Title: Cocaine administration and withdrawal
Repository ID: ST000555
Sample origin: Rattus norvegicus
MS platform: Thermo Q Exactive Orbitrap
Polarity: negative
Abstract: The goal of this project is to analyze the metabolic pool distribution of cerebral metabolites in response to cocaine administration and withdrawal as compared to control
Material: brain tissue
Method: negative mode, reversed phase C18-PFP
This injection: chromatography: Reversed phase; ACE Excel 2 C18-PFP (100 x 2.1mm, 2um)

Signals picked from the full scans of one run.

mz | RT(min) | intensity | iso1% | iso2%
253.1 | 0.65 | 1.9e4 | - | -
639.9 | 0.65 | 1.7e4 | - | -
669.7 | 0.65 | 1.7e4 | - | -
266.8 | 0.65 | 5.2e4 | - | -
224.0 | 0.65 | 4.6e4 | - | -
361.0 | 0.65 | 4.5e4 | - | -
329.8 | 0.65 | 4.4e4 | - | -
183.0 | 0.65 | 4.0e4 | - | -
350.8 | 0.65 | 3.5e4 | - | -
793.8 | 0.65 | 3.5e4 | - | -
690.2 | 0.65 | 3.5e4 | - | -
814.9 | 0.65 | 3.3e4 | - | -
320.0 | 0.65 | 3.3e4 | - | -
473.0 | 0.65 | 3.2e4 | - | -
393.0 | 0.65 | 3.2e4 | - | -
504.8 | 0.65 | 3.2e4 | 39 | -
211.1 | 0.65 | 3.2e4 | - | -
760.8 | 0.65 | 3.2e4 | 73 | -
757.0 | 0.65 | 3.1e4 | - | -
541.9 | 0.65 | 3.1e4 | - | -
628.0 | 0.65 | 3.0e4 | - | -
454.1 | 0.65 | 2.6e4 | - | -
769.8 | 0.65 | 2.6e4 | - | -
604.7 | 0.65 | 2.6e4 | - | -
429.0 | 0.65 | 2.4e4 | - | -
764.7 | 0.65 | 2.4e4 | - | -
930.7 | 0.65 | 2.4e4 | - | -
302.1 | 0.65 | 2.4e4 | - | -
714.0 | 0.65 | 2.4e4 | - | -
535.8 | 0.65 | 2.4e4 | - | -
525.7 | 0.65 | 2.3e4 | - | -
604.0 | 0.65 | 2.2e4 | - | -
273.0 | 0.65 | 2.2e4 | - | -
841.1 | 0.65 | 2.2e4 | - | -
414.0 | 0.65 | 2.2e4 | - | -
630.0 | 0.65 | 2.2e4 | - | -
746.1 | 0.65 | 2.1e4 | - | -
862.6 | 0.65 | 2.0e4 | - | -
698.6 | 0.65 | 2.0e4 | - | -
785.7 | 0.65 | 2.0e4 | - | -
563.8 | 0.65 | 2.0e4 | - | -
647.7 | 0.65 | 2.0e4 | - | -
876.9 | 0.65 | 2.0e4 | - | -
499.0 | 0.65 | 1.9e4 | - | -
797.0 | 0.65 | 1.9e4 | - | -
545.9 | 0.65 | 1.9e4 | - | -
447.7 | 0.65 | 1.9e4 | - | -
980.8 | 0.65 | 1.9e4 | - | -
295.1 | 0.65 | 1.9e4 | - | -
856.6 | 0.65 | 1.8e4 | - | -
579.8 | 0.65 | 1.8e4 | - | -
559.9 | 0.65 | 1.7e4 | - | -
678.7 | 0.65 | 1.6e4 | - | -
512.2 | 0.65 | 1.5e4 | - | -
576.0 | 0.65 | 1.4e4 | - | -
496.8 | 0.65 | 1.2e4 | - | -
874.8 | 0.65 | 1.1e4 | - | -
188.0 | 0.66 | 5.5e4 | - | -
260.9 | 0.66 | 5.4e4 | - | -
313.9 | 0.66 | 4.9e4 | - | -
272.0 | 0.66 | 4.8e4 | - | -
335.9 | 0.66 | 4.8e4 | - | -
451.0 | 0.66 | 4.6e4 | - | -
388.8 | 0.66 | 4.5e4 | - | -
189.1 | 0.66 | 4.1e4 | - | -
757.8 | 0.66 | 4.0e4 | 38 | -
344.6 | 0.66 | 3.9e4 | - | -
748.7 | 0.66 | 3.9e4 | 43 | -
974.9 | 0.66 | 3.8e4 | - | -
351.9 | 0.66 | 3.8e4 | - | -
435.4 | 0.66 | 3.8e4 | - | -
252.0 | 0.66 | 3.7e4 | - | -
464.9 | 0.66 | 3.4e4 | 46 | -
915.0 | 0.66 | 3.4e4 | - | -
692.9 | 0.66 | 3.4e4 | 59 | -
324.1 | 0.66 | 3.3e4 | - | -
572.8 | 0.66 | 3.2e4 | - | -
228.9 | 0.66 | 3.1e4 | - | -
466.9 | 0.66 | 3.0e4 | - | -
445.2 | 0.66 | 3.0e4 | - | -
720.9 | 0.66 | 3.0e4 | 59 | -
519.7 | 0.66 | 2.9e4 | - | -
847.3 | 0.66 | 2.8e4 | - | -
928.7 | 0.66 | 2.8e4 | 79 | -
923.9 | 0.66 | 2.8e4 | - | -
432.9 | 0.66 | 2.7e4 | - | -
419.9 | 0.66 | 2.6e4 | - | -
711.0 | 0.66 | 2.6e4 | - | -
457.8 | 0.66 | 2.6e4 | - | -
845.6 | 0.66 | 2.6e4 | - | -
588.9 | 0.66 | 2.5e4 | - | -
774.9 | 0.66 | 2.5e4 | - | -
877.5 | 0.66 | 2.5e4 | - | -
806.4 | 0.66 | 2.5e4 | - | -
684.0 | 0.66 | 2.5e4 | - | -
768.5 | 0.66 | 2.5e4 | - | -
616.7 | 0.66 | 2.5e4 | - | -
570.9 | 0.66 | 2.4e4 | - | -
857.2 | 0.66 | 2.4e4 | - | -
662.0 | 0.66 | 2.4e4 | 56 | -
726.6 | 0.66 | 2.4e4 | - | -
498.0 | 0.66 | 2.4e4 | - | -
500.0 | 0.66 | 2.4e4 | - | -
467.9 | 0.66 | 2.4e4 | - | -
747.8 | 0.66 | 2.3e4 | - | -
744.6 | 0.66 | 2.3e4 | - | -
782.7 | 0.66 | 2.3e4 | - | -
725.7 | 0.66 | 2.3e4 | - | -
296.0 | 0.66 | 2.3e4 | - | -
838.1 | 0.66 | 2.3e4 | - | -
566.0 | 0.66 | 2.3e4 | - | -
595.9 | 0.66 | 2.3e4 | - | -
687.8 | 0.66 | 2.2e4 | - | -
288.0 | 0.66 | 2.2e4 | - | -
709.9 | 0.66 | 2.2e4 | - | -
719.9 | 0.66 | 2.2e4 | - | -
605.6 | 0.66 | 2.2e4 | - | -
423.8 | 0.66 | 2.1e4 | - | -
526.7 | 0.66 | 2.1e4 | - | -
838.9 | 0.66 | 2.1e4 | - | -
632.9 | 0.66 | 2.1e4 | - | -
829.3 | 0.66 | 2.1e4 | - | -
510.9 | 0.66 | 2.0e4 | - | -
485.0 | 0.66 | 2.0e4 | - | -
513.0 | 0.66 | 2.0e4 | - | -
697.5 | 0.66 | 2.0e4 | - | -
783.5 | 0.66 | 2.0e4 | - | -
667.8 | 0.66 | 2.0e4 | - | -
795.9 | 0.66 | 2.0e4 | - | -
790.9 | 0.66 | 2.0e4 | - | -
649.7 | 0.66 | 2.0e4 | - | -
699.6 | 0.66 | 1.9e4 | - | -
609.9 | 0.66 | 1.9e4 | - | -
622.7 | 0.66 | 1.9e4 | - | -
788.6 | 0.66 | 1.9e4 | - | -
582.3 | 0.66 | 1.9e4 | - | -
755.7 | 0.66 | 1.9e4 | - | -
647.0 | 0.66 | 1.8e4 | - | -
939.6 | 0.66 | 1.8e4 | - | -
420.8 | 0.66 | 1.8e4 | - | -
906.1 | 0.66 | 1.8e4 | - | -
522.9 | 0.66 | 1.8e4 | - | -
811.7 | 0.66 | 1.8e4 | - | -
860.8 | 0.66 | 1.8e4 | - | -
852.8 | 0.66 | 1.8e4 | - | -
736.8 | 0.66 | 1.7e4 | - | -
569.9 | 0.66 | 1.7e4 | - | -
534.9 | 0.66 | 1.7e4 | - | -
592.6 | 0.66 | 1.7e4 | - | -
556.8 | 0.66 | 1.6e4 | - | -
523.9 | 0.66 | 1.6e4 | - | -
578.9 | 0.66 | 1.6e4 | - | -
199.0 | 0.66 | 1.6e4 | - | -
759.8 | 0.66 | 1.6e4 | - | -
631.9 | 0.66 | 1.5e4 | - | -
648.8 | 0.66 | 1.5e4 | - | -
624.8 | 0.66 | 1.5e4 | - | -
895.6 | 0.66 | 1.4e4 | - | -
532.8 | 0.66 | 1.4e4 | - | -
799.9 | 0.66 | 1.2e4 | - | -
158.1 | 0.66 | 1.2e4 | - | -
311.0 | 0.67 | 4.7e4 | - | -
276.1 | 0.67 | 4.6e4 | - | -
284.0 | 0.67 | 4.1e4 | - | -
888.9 | 0.67 | 3.9e4 | 47 | -
431.9 | 0.67 | 3.6e4 | - | -
769.4 | 0.67 | 3.6e4 | 59 | -
415.9 | 0.67 | 3.4e4 | - | -
819.6 | 0.67 | 3.3e4 | - | -
850.9 | 0.67 | 3.2e4 | - | -
283.1 | 0.67 | 3.2e4 | - | -
752.6 | 0.67 | 3.1e4 | 58 | -
898.8 | 0.67 | 3.0e4 | - | -
521.9 | 0.67 | 2.9e4 | - | -
908.1 | 0.67 | 2.9e4 | - | -
594.8 | 0.67 | 2.9e4 | - | -
371.0 | 0.67 | 2.8e4 | - | -
863.6 | 0.67 | 2.8e4 | 61 | -
435.1 | 0.67 | 2.8e4 | - | -
946.8 | 0.67 | 2.6e4 | - | -
439.0 | 0.67 | 2.6e4 | - | -
817.1 | 0.67 | 2.6e4 | - | -
501.1 | 0.67 | 2.5e4 | - | -
660.9 | 0.67 | 2.5e4 | - | -
461.9 | 0.67 | 2.5e4 | - | -
833.9 | 0.67 | 2.4e4 | - | -
703.0 | 0.67 | 2.4e4 | - | -
656.9 | 0.67 | 2.4e4 | - | -
494.9 | 0.67 | 2.4e4 | - | -
780.0 | 0.67 | 2.3e4 | - | -
704.6 | 0.67 | 2.3e4 | - | -
504.1 | 0.67 | 2.2e4 | - | -
529.3 | 0.67 | 2.2e4 | - | -
992.0 | 0.67 | 2.2e4 | - | -
990.9 | 0.67 | 2.2e4 | - | -
754.1 | 0.67 | 2.1e4 | - | -
202.1 | 0.67 | 2.1e4 | - | -
313.1 | 0.67 | 2.1e4 | - | -
742.9 | 0.67 | 2.1e4 | - | -
995.4 | 0.67 | 2.1e4 | - | -
